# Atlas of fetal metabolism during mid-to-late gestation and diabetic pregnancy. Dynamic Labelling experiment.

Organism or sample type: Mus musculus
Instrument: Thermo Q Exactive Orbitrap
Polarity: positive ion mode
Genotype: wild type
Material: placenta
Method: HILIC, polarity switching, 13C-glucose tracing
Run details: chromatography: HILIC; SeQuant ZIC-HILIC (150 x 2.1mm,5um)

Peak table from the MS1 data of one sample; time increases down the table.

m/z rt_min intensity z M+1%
484.8379 17.64 3.8e3 - -
139.1228 17.64 3.4e3 - -
157.1222 17.64 3.3e3 - -
212.0330 17.69 4.3e4 1 7
300.8968 17.69 1.7e4 - -
95.0608 17.75 1.1e5 - -
112.0758 17.75 7.1e3 - -
256.0584 17.75 6.7e3 - -
382.8446 17.75 6.0e3 - -
212.1269 17.75 5.8e3 - -
262.1431 17.75 3.7e3 - -
210.1853 17.75 2.7e3 - -
316.1875 17.81 1.5e4 - -
186.1489 17.81 4.0e3 - -
99.0444 17.81 3.9e3 - -
112.1082 17.86 5.7e3 - -
88.0220 17.86 3.3e3 - -
126.0548 17.92 3.9e3 - -
81.0452 17.92 3.4e3 - -
88.0761 17.98 1.0e5 - -
153.1021 17.98 3.3e3 - -
109.1014 18.03 4.7e4 - -
220.9247 18.03 5.5e3 - -
379.8731 18.03 4.7e3 - -
375.1880 18.03 3.4e3 - -
332.1843 18.03 3.3e3 - -
116.9620 18.03 3.2e3 - -
149.1323 18.03 3.1e3 - -
243.9361 18.03 2.6e3 - -
251.1598 18.09 3.4e3 - -
199.0960 18.09 3.2e3 - -
152.0704 18.09 3.2e3 - -
178.0351 18.09 2.9e3 - -
215.0765 18.15 7.1e3 - -
147.1126 18.15 4.4e3 - -
445.1185 18.15 3.7e3 - -
556.8524 18.15 3.5e3 - -
278.2015 18.15 3.4e3 - -
199.9969 18.15 2.8e3 - -
156.1382 18.20 3.5e3 - -
159.0763 18.20 3.3e3 - -
218.9361 18.26 4.7e3 - -
376.8369 18.31 3.7e3 - -
212.0775 18.37 8.1e3 - -
271.1429 18.37 4.5e3 - -
97.0400 18.37 4.1e3 - -
238.1794 18.37 3.8e3 - -
120.0557 18.37 3.2e3 - -
138.0661 18.37 2.8e3 - -
169.0969 18.37 2.8e3 - -
404.8576 18.43 4.2e3 - -
153.0657 18.43 3.3e3 - -
183.1379 18.43 3.2e3 - -
209.0597 18.43 3.1e3 - -
353.9331 18.43 2.7e3 - -
184.8886 18.48 8.3e3 - -
224.8807 18.48 5.4e3 - -
112.1089 18.48 4.3e3 - -
133.1011 18.48 4.0e3 - -
214.1794 18.48 3.0e3 - -
262.9120 18.48 2.9e3 - -
159.0762 18.54 3.5e3 - -
140.1069 18.54 3.2e3 - -
197.1168 18.54 2.9e3 - -
279.1005 18.54 2.8e3 - -
340.9149 18.59 4.4e3 - -
164.9203 18.59 4.0e3 - -
163.1156 18.59 3.9e3 - -
186.1852 18.59 2.5e3 - -
212.0614 18.64 4.3e3 - -
227.1022 18.64 4.2e3 - -
240.1701 18.64 3.5e3 - -
202.0682 18.70 1.6e4 - -
422.8634 18.70 1.5e4 - -
382.8757 18.70 4.9e3 - -
151.0752 18.70 3.2e3 - -
123.9643 18.70 2.9e3 - -
322.9041 18.75 4.0e3 - -
88.0220 18.75 3.1e3 - -
95.0607 18.81 1.1e5 - -
88.0761 18.81 1.0e5 - -
262.1430 18.81 3.9e3 - -
182.1174 18.81 3.4e3 - -
126.0546 18.81 3.2e3 - -
445.1183 18.87 3.5e3 - -
168.1017 18.87 3.3e3 - -
594.8054 18.87 3.0e3 - -
138.0912 18.92 3.5e3 - -
112.1091 18.92 3.4e3 - -
244.1326 18.92 3.2e3 - -
96.0447 18.92 3.1e3 - -
88.0761 18.98 9.8e4 - -
136.0867 18.98 3.5e3 - -
126.0538 18.98 3.3e3 - -
83.0860 18.98 3.0e3 - -
185.1534 19.03 3.6e3 - -
774.7754 19.03 3.5e3 - -
87.0557 19.03 3.2e3 - -
188.1755 19.09 1.7e5 1 10
79.0239 19.09 1.1e4 - -
376.8994 19.09 8.1e3 - -
313.9410 19.09 4.3e3 - -
332.1844 19.09 4.1e3 - -
172.1692 19.09 2.7e3 - -
232.1646 19.14 7.5e3 - -
112.0759 19.14 7.3e3 - -
160.9667 19.14 4.4e3 - -
183.1379 19.14 4.3e3 - -
263.0820 19.14 3.4e3 - -
454.8140 19.14 3.1e3 - -
308.2171 19.20 1.6e4 - -
146.1650 19.20 1.2e4 - -
439.8398 19.20 5.5e3 - -
300.9093 19.20 4.1e3 - -
89.0714 19.20 4.0e3 - -
137.0248 19.20 3.9e3 - -
153.1020 19.20 3.8e3 - -
379.8992 19.20 3.4e3 - -
165.0908 19.20 3.2e3 - -
204.1225 19.20 2.8e3 - -
195.1379 19.25 3.7e3 - -
93.0702 19.25 3.5e3 - -
139.1228 19.25 3.3e3 - -
534.8397 19.25 3.0e3 - -
155.1177 19.25 3.0e3 - -
184.0966 19.25 2.7e3 - -
110.0967 19.25 2.6e3 - -
344.8870 19.31 5.6e3 - -
203.0524 19.31 5.5e3 - -
291.1695 19.31 3.0e3 - -
279.1006 19.31 2.9e3 - -
147.1125 19.37 3.7e3 - -
81.0452 19.37 3.1e3 - -
462.8555 19.37 3.0e3 - -
118.0686 19.42 4.5e3 - -
156.0026 19.48 3.8e3 - -
168.1382 19.48 3.1e3 - -
567.9789 19.48 2.7e3 - -
438.8402 19.54 2.1e4 - -
378.8739 19.54 1.9e4 - -
362.8969 19.54 1.6e4 - -
375.9030 19.54 1.4e4 - -
418.8921 19.54 4.5e3 - -
152.0704 19.54 4.4e3 - -
240.1703 19.54 3.4e3 - -
153.0657 19.54 3.3e3 - -
378.8859 19.54 2.7e3 - -
612.8167 19.59 5.9e3 - -
200.9383 19.59 4.8e3 - -
162.9532 19.59 4.5e3 - -
206.9428 19.59 3.8e3 - -
126.0547 19.59 3.6e3 - -
96.0448 19.59 3.4e3 - -
213.1840 19.59 3.1e3 - -
244.1326 19.59 2.7e3 - -
360.8633 19.65 1.5e4 - -
79.0193 19.65 1.1e4 - -
105.0742 19.65 5.0e3 - -
113.0904 19.65 3.4e3 - -
105.0701 19.65 3.0e3 - -
528.8281 19.65 3.0e3 - -
297.9251 19.70 9.8e3 - -
240.9428 19.70 4.5e3 - -
212.0599 19.70 4.4e3 - -
171.1014 19.70 4.0e3 - -
212.0709 19.70 4.0e3 - -
542.8137 19.70 3.7e3 - -
136.0868 19.70 3.7e3 - -
100.9793 19.70 3.3e3 - -
87.0445 19.76 3.5e3 - -
137.0708 19.76 3.0e3 - -
440.8736 19.76 3.0e3 - -
244.9449 19.81 4.8e3 - -
151.0864 19.81 3.1e3 - -
232.1174 19.81 3.1e3 - -
157.9882 19.81 2.7e3 - -
88.0761 19.87 9.8e4 - -
126.0547 19.87 4.4e3 - -
152.1069 19.87 3.8e3 - -
143.0701 19.87 3.7e3 - -
594.8068 19.87 3.6e3 - -
227.2006 19.87 3.2e3 - -
209.1539 19.87 3.1e3 - -
182.1173 19.87 2.9e3 - -
95.0607 19.92 1.1e5 - -
222.9628 19.92 3.0e3 - -
234.9228 19.92 2.9e3 - -
556.8521 19.98 4.6e3 - -
90.0554 19.98 4.0e3 - -
133.1011 19.98 3.8e3 - -
144.0428 20.03 7.2e3 - -
571.9505 20.03 3.4e3 - -
168.1382 20.03 2.7e3 - -
390.8763 20.09 1.1e4 - -
585.9892 20.09 6.8e3 - -
132.1018 20.09 4.4e3 - -
329.9546 20.09 3.9e3 - -
498.8467 20.09 3.4e3 - -
168.1018 20.09 3.1e3 - -
212.1144 20.14 7.1e3 - -
